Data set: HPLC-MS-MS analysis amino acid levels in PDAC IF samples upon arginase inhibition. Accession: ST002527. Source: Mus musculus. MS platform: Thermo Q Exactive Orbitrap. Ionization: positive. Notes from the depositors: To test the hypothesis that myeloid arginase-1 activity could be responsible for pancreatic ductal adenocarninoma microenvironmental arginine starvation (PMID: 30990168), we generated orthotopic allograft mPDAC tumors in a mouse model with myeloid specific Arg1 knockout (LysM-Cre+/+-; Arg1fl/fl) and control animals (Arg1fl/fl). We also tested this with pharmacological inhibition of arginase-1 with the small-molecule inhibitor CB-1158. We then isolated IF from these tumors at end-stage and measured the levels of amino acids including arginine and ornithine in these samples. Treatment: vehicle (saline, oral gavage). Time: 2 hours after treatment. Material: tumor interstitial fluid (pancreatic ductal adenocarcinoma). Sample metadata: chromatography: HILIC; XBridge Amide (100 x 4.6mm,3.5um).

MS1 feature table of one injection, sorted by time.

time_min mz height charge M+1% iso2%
7.71 124.0239 8.1e4 - - -
7.71 252.9716 7.3e4 - - -
7.71 207.1301 6.8e4 - - -
7.71 200.0416 4.8e4 - - -
7.71 360.9572 4.8e4 - - -
7.73 247.2011 6.9e5 - - -
7.73 189.9873 3.8e5 - - -
7.73 205.9610 2.3e5 - - -
7.73 167.0312 2.2e5 - - -
7.73 174.0135 2.0e5 - - -
7.73 324.0810 1.9e5 - - -
7.73 240.0651 1.7e5 - - -
7.73 94.9295 1.6e5 - - -
7.73 407.2379 1.5e5 - - -
7.73 308.1075 1.4e5 - - -
7.73 104.1347 1.1e5 - - -
7.73 224.1124 8.4e4 - - -
7.73 227.0425 8.0e4 - - -
7.73 152.0704 8.0e4 - - -
7.73 312.0572 5.2e4 - - -
7.75 252.0458 4.5e5 - - -
7.75 236.0718 3.3e5 - - -
7.75 189.0865 3.0e5 - - -
7.75 205.1205 3.0e5 - - -
7.75 183.0052 2.6e5 - - -
7.75 192.0986 2.4e5 - - -
7.75 184.0451 1.9e5 - - -
7.75 206.0771 1.9e5 - - -
7.75 268.0198 1.7e5 - - -
7.75 218.0333 1.5e5 - - -
7.75 191.1112 1.1e5 - - -
7.75 98.9748 1.0e5 - - -
7.75 328.0311 1.0e5 - - -
7.75 297.9903 7.5e4 - - -
7.75 183.0779 7.3e4 - - -
7.78 178.0237 4.6e5 - - -
7.78 184.0377 4.5e5 - - -
7.78 207.2063 4.5e5 - - -
7.78 148.1136 4.0e5 - - -
7.78 168.0636 3.7e5 - - -
